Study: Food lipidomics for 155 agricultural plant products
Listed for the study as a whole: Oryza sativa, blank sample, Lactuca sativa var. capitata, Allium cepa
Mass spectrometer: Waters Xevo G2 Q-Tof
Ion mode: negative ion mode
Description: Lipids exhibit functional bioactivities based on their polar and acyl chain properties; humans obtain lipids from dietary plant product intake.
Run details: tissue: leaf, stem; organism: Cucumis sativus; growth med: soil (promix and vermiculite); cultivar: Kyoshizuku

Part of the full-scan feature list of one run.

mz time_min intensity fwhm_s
324.7050 0.56 2.3e2 2
101.9375 0.56 2.0e2 2
137.0132 0.56 1.9e2 2
180.8402 0.56 6.5e2 4
199.8090 0.56 4.5e2 3
195.8133 0.57 7.1e2 7
243.9018 0.58 2.6e2 6
261.8959 0.59 4.3e2 4
257.8249 0.59 4.1e2 3
160.8449 0.59 3.2e2 2
322.7140 0.59 4.1e2 2
137.0081 0.60 3.1e2 3
263.8910 0.60 2.7e2 2
130.0422 0.60 2.6e2 2
303.9420 0.60 3.5e2 3
121.0424 0.61 2.0e2 2
199.8063 0.61 3.8e2 3
133.0361 0.61 2.8e2 1
299.8670 0.62 3.2e2 5
320.7170 0.62 4.0e2 6
144.8811 0.63 3.1e2 2
141.8685 0.63 2.1e2 2
134.0372 0.63 2.1e2 2
142.8838 0.63 2.2e2 4
195.8101 0.65 6.2e2 6
322.7214 0.65 5.1e2 2
187.8601 0.65 3.8e2 3
160.8438 0.65 3.3e2 1
107.0238 0.65 2.8e2 1
158.9786 0.65 2.6e2 3
136.0479 0.65 2.2e2 2
125.8722 0.65 2.1e2 3
127.8698 0.65 2.2e2 2
183.0108 0.65 2.0e2 3
180.8428 0.66 6.0e2 2
257.8205 0.66 6.3e2 5
199.8062 0.66 5.1e2 1
178.9775 0.66 2.1e2 3
255.8238 0.66 5.4e2 4
101.9372 0.67 2.3e2 2
220.8505 0.67 2.0e2 3
259.8131 0.67 2.3e2 2
144.8846 0.67 2.1e2 4
297.8674 0.68 2.6e2 3
107.0227 0.69 5.6e2 1
137.0107 0.69 3.9e2 2
210.9515 0.70 4.7e2 5
320.7204 0.70 4.4e2 5
160.8452 0.70 2.8e2 3
109.0448 0.70 2.6e2 2
158.9751 0.70 3.6e2 2
137.0081 0.71 4.1e2 1
125.8739 0.71 2.3e2 8
309.2035 0.71 2.1e2 3
144.8785 0.71 3.4e2 2
206.9773 0.71 3.2e2 2
142.8770 0.71 2.9e2 2
297.8716 0.71 2.8e2 4
223.8388 0.71 2.3e2 1
180.8396 0.72 7.6e2 5
195.8120 0.72 6.4e2 6
160.8406 0.72 3.7e2 2
130.0428 0.72 2.3e2 2
222.8365 0.72 2.3e2 2
299.8687 0.73 2.3e2 4
279.8668 0.73 2.2e2 2
259.8177 0.73 2.5e2 2
691.4381 0.74 2.2e2 1
243.8979 0.74 2.0e2 4
206.9675 0.74 5.2e2 2
144.9301 0.75 4.1e2 2
144.8814 0.75 2.2e2 2
255.8241 0.75 3.9e2 4
189.8605 0.75 2.4e2 2
158.9784 0.76 3.6e2 4
261.8993 0.76 2.3e2 3
180.8428 0.77 5.5e2 5
106.0409 0.77 2.6e2 1
341.9122 0.77 2.5e2 3
127.8721 0.77 2.9e2 2
693.4471 0.78 2.0e2 3
255.8239 0.78 6.7e2 3
109.0428 0.79 5.4e2 2
144.9241 0.79 4.1e2 2
178.9760 0.79 3.9e2 1
223.8413 0.79 2.7e2 1
121.0385 0.79 2.0e2 1
160.8389 0.79 5.1e2 1
160.8468 0.79 4.2e2 2
243.9024 0.79 2.2e2 3
206.9702 0.79 2.0e2 2
182.0401 0.80 3.0e2 2
136.0520 0.80 2.4e2 2
671.4622 0.80 1.9e2 1
134.8672 0.81 2.0e2 1
339.9241 0.81 3.0e2 1
207.8383 0.81 2.0e2 2
158.9771 0.81 4.7e2 1
320.7172 0.82 3.4e2 2
160.8420 0.82 2.9e2 1
162.8431 0.82 2.1e2 3
210.9476 0.82 4.4e2 2
199.8041 0.82 4.2e2 4
179.8381 0.82 2.0e2 3
187.8586 0.83 3.7e2 2
320.7239 0.84 2.3e2 2
178.9815 0.84 4.4e2 3
162.8358 0.85 2.9e2 2
125.8728 0.85 4.2e2 2
324.7134 0.86 3.2e2 2
122.0388 0.86 2.8e2 1
160.8438 0.86 4.9e2 1
187.8628 0.86 3.1e2 5
671.4561 0.86 2.5e2 3
322.7145 0.87 4.0e2 7
189.8599 0.87 2.5e2 3
137.0105 0.87 2.1e2 4
259.8204 0.87 2.3e2 2
195.8112 0.88 6.8e2 5
199.8046 0.89 4.5e2 3
144.9217 0.89 2.1e2 3
137.0076 0.90 2.6e2 1
162.8401 0.91 3.8e2 2
158.9789 0.91 3.5e2 2
197.8110 0.91 6.7e2 4
255.8213 0.91 5.2e2 4
178.9772 0.91 2.7e2 4
222.8391 0.91 2.2e2 3
142.8843 0.91 2.6e2 2
125.8725 0.92 2.4e2 2
206.9775 0.92 4.4e2 2
324.7194 0.93 2.0e2 3
256.9509 0.93 2.3e2 2
257.8202 0.94 5.3e2 7
130.0435 0.94 2.4e2 2
259.8199 0.94 2.7e2 3
162.8380 0.94 2.6e2 3
297.8737 0.94 2.0e2 2
180.8393 0.94 5.6e2 5
210.9487 0.94 3.3e2 2
148.0545 0.95 4.4e2 2
160.8398 0.95 2.9e2 4
162.8413 0.95 3.3e2 2
243.8988 0.95 2.6e2 2
163.8459 0.95 2.1e2 3
265.1472 0.95 2.0e2 6
210.9511 0.96 4.2e2 4
142.8872 0.96 3.7e2 1
693.4591 0.96 2.2e2 2
195.8139 0.97 6.9e2 3
223.8431 0.97 2.7e2 2
265.1472 0.98 2.0e2 6
109.0402 1.00 5.7e2 10
125.8723 1.00 3.0e2 2
199.8075 1.00 4.1e2 3
210.9443 1.00 3.3e2 3
261.8915 1.01 3.8e2 1
123.0571 1.01 2.2e2 4
136.0521 1.01 2.1e2 2
195.8106 1.02 7.2e2 4
299.8678 1.02 2.7e2 2
160.8436 1.04 4.0e2 8
121.0394 1.05 3.8e2 2
137.0095 1.05 2.0e2 3
199.8056 1.05 4.7e2 4
693.4572 1.05 4.5e2 3
297.8707 1.05 2.3e2 4
120.0559 1.06 2.2e2 1
218.8760 1.06 2.1e2 2
107.0247 1.06 1.9e2 3
243.8995 1.06 4.1e2 2
223.8447 1.06 2.3e2 2
187.8588 1.06 4.5e2 2
125.8709 1.06 2.0e2 1
259.8162 1.07 1.9e2 2
261.8908 1.07 4.1e2 3
189.8588 1.07 2.1e2 4
130.0406 1.07 2.0e2 2
206.9736 1.07 1.9e2 1
303.9355 1.08 2.3e2 4
263.8894 1.08 2.2e2 2
101.9344 1.08 2.0e2 2
695.4603 1.10 3.1e2 2
257.8210 1.11 4.7e2 1
144.9262 1.11 1.9e2 5
199.7990 1.12 5.9e2 1
261.8939 1.13 3.2e2 3
210.9505 1.13 3.7e2 3
123.0531 1.13 2.0e2 3
259.8211 1.14 2.3e2 2
187.8596 1.15 3.4e2 3
144.9268 1.15 2.7e2 2
146.9664 1.15 2.1e2 1
160.8426 1.16 2.4e2 5
210.9454 1.16 4.3e2 4
162.8423 1.16 2.9e2 2
257.8189 1.17 4.9e2 5
297.8665 1.17 3.1e2 4
148.0500 1.17 2.2e2 4
669.4537 1.18 2.5e2 2
137.0077 1.18 2.0e2 5
223.8397 1.18 1.9e2 2
180.8398 1.18 7.2e2 11
144.8808 1.18 2.3e2 4
162.8379 1.19 2.6e2 1
210.9537 1.19 3.1e2 1
144.9235 1.19 2.1e2 2
123.0548 1.19 2.0e2 1
134.0353 1.20 2.4e2 2
261.8953 1.21 3.4e2 3
693.4492 1.21 2.5e2 5
293.2104 1.21 5.2e2 5
189.8593 1.21 4.0e2 2
199.8065 1.21 4.6e2 6
187.8617 1.23 2.3e2 3
158.9755 1.23 3.8e2 5
160.8421 1.23 3.6e2 2
223.8356 1.24 2.0e2 2
132.8653 1.24 4.0e2 2
299.8688 1.24 2.3e2 2
263.8939 1.25 3.2e2 3
257.8195 1.25 5.3e2 3
168.8882 1.25 2.0e2 3
322.7141 1.26 3.3e2 6
187.8592 1.26 3.2e2 1
259.8220 1.26 2.7e2 2
293.2130 1.27 3.9e2 2
721.3714 1.27 4.2e2 7
189.8581 1.27 2.7e2 2
136.0492 1.28 3.8e2 3
199.8017 1.28 6.3e2 2
297.8713 1.28 3.8e2 3
669.4601 1.28 2.9e2 3
182.8381 1.28 2.5e2 2
101.9306 1.29 2.6e2 2
299.1971 1.29 4.0e2 1
162.8394 1.29 3.4e2 2
257.8223 1.30 5.1e2 4
311.1711 1.31 3.6e2 2
180.8405 1.32 6.9e2 4
303.9381 1.32 2.3e2 2
671.4758 1.32 2.3e2 2
109.0432 1.33 6.0e2 3
693.4540 1.34 2.5e2 3
243.8981 1.34 4.5e2 2
162.8354 1.34 3.0e2 2
311.1681 1.34 2.2e2 2
123.0544 1.34 1.9e2 2
160.8403 1.35 3.6e2 3
257.8202 1.36 5.7e2 4
475.2635 1.36 2.7e2 3
199.8067 1.36 4.5e2 1
299.8694 1.36 3.0e2 7
320.7173 1.37 3.8e2 2
187.8618 1.38 2.3e2 2
263.8838 1.38 2.2e2 2
303.9385 1.38 3.9e2 2
341.9152 1.38 2.3e2 3
144.9245 1.38 2.2e2 2
322.7162 1.39 4.1e2 5
144.8834 1.39 3.3e2 1
255.8241 1.39 6.4e2 4
263.8960 1.39 3.1e2 1
324.7140 1.39 2.9e2 3
210.9499 1.39 2.4e2 2
205.8420 1.39 2.4e2 2
220.8404 1.40 2.0e2 2
255.8204 1.40 6.8e2 2
562.3223 1.40 3.7e2 3
206.9746 1.40 2.6e2 3
142.8808 1.40 3.1e2 4
195.8145 1.41 5.6e2 3
158.9779 1.41 2.9e2 2
125.8735 1.41 2.5e2 2
259.8174 1.41 2.1e2 2
199.8021 1.41 5.3e2 1
144.8796 1.41 2.8e2 2
146.9647 1.41 2.4e2 3
137.0079 1.41 2.0e2 3
562.3138 1.42 6.4e2 3
261.8884 1.42 4.7e2 3
297.8672 1.42 3.6e2 3
671.4782 1.42 2.2e2 2
693.4464 1.43 2.7e2 2
669.4591 1.43 2.6e2 2
695.4686 1.43 2.2e2 1
563.3103 1.44 2.9e2 2
162.8354 1.44 3.9e2 2
199.8066 1.45 4.1e2 4
162.8393 1.45 2.9e2 4
180.8397 1.45 5.9e2 5
122.0345 1.45 2.8e2 2
261.8918 1.45 3.8e2 3
158.9773 1.45 2.7e2 2
106.0403 1.45 2.4e2 5
134.8677 1.45 1.9e2 3
297.8720 1.46 2.5e2 2
210.9517 1.47 2.9e2 1
481.2568 1.48 6.5e2 2
160.8414 1.48 3.4e2 4
687.2380 1.48 3.2e2 2
299.8698 1.48 2.9e2 2
134.0350 1.48 2.3e2 4
688.2425 1.48 2.5e2 1
562.3190 1.49 3.4e2 3
259.8197 1.49 3.3e2 4
201.8002 1.49 2.1e2 1
320.7174 1.49 3.1e2 5
299.8679 1.50 2.4e2 2
693.4519 1.51 3.0e2 3
261.8949 1.51 3.2e2 1
158.9749 1.52 5.7e2 6
293.1801 1.52 2.7e2 4
297.8669 1.53 4.3e2 3
109.0403 1.53 6.0e2 6
576.3069 1.53 5.1e2 3
513.3105 1.53 4.8e2 5
134.8936 1.54 3.2e2 2
326.1848 1.55 3.1e2 3
137.0106 1.55 2.1e2 4
187.8634 1.55 1.9e2 5
513.3021 1.55 4.7e2 3
225.7960 1.55 2.4e2 1
106.0401 1.55 1.9e2 2
576.2991 1.56 3.4e2 2
551.2865 1.56 2.4e2 3
325.1825 1.56 6.7e2 3
560.3166 1.56 6.1e2 5
549.2819 1.56 4.4e2 4
160.8431 1.56 3.4e2 7
162.8394 1.56 2.4e2 3
243.8994 1.57 3.6e2 3
322.7235 1.57 2.5e2 1
257.8219 1.58 7.3e2 2
109.0427 1.58 5.0e2 2
125.8721 1.58 3.4e2 2
693.4427 1.58 3.2e2 2
106.0386 1.58 2.4e2 2
325.1876 1.59 3.8e2 2
146.9609 1.59 2.5e2 3
206.9727 1.60 2.1e2 1
261.8892 1.60 4.1e2 4
160.8383 1.61 3.4e2 3
303.9385 1.61 3.5e2 1
299.8626 1.61 2.7e2 2
123.0610 1.61 4.2e2 2
144.8814 1.63 4.5e2 2
322.7178 1.63 3.6e2 4
101.9338 1.63 2.9e2 3
565.3372 1.63 2.6e2 2
341.9135 1.63 2.3e2 3
121.0430 1.64 1.9e2 4
324.7152 1.64 2.5e2 4
210.9550 1.64 2.2e2 3
200.8592 1.64 2.0e2 2
693.4573 1.64 3.9e2 1
162.8379 1.64 2.5e2 1
144.8793 1.64 2.2e2 2
116.9259 1.65 2.4e2 2
134.0384 1.65 2.3e2 6
261.8939 1.66 3.6e2 1
305.9367 1.66 2.5e2 3
694.4424 1.66 2.0e2 3
199.8038 1.66 5.3e2 2
299.8658 1.66 4.0e2 5
187.8605 1.66 3.6e2 2
669.4584 1.67 3.4e2 3
222.8415 1.67 2.6e2 1
672.4743 1.67 2.4e2 1
671.4559 1.67 2.4e2 3
119.0259 1.68 2.0e2 2
476.2803 1.68 3.8e2 3
322.7171 1.69 3.8e2 5
666.0726 1.69 3.2e2 3
107.0249 1.69 2.5e2 3
158.9774 1.69 7.6e2 4
669.4486 1.70 3.7e2 2
160.8450 1.70 3.2e2 2
160.0530 1.70 2.4e2 2
263.8906 1.71 4.0e2 2
162.8413 1.71 3.4e2 2
150.0669 1.71 3.0e2 2
142.8829 1.72 2.6e2 5
109.0403 1.72 6.6e2 6
199.8063 1.72 5.6e2 7
669.4610 1.72 3.2e2 2
695.4644 1.72 2.2e2 2
182.8408 1.72 2.0e2 2
137.0107 1.73 2.8e2 5
261.8899 1.74 4.7e2 2
195.8086 1.75 6.0e2 2
299.8715 1.75 2.6e2 4
162.8378 1.75 2.2e2 2
476.2770 1.75 3.2e2 2
160.8447 1.75 3.2e2 2
693.4522 1.76 3.6e2 3
101.9340 1.76 2.1e2 2
476.2829 1.76 3.3e2 1
297.8752 1.77 4.4e2 1
243.8951 1.77 3.4e2 1
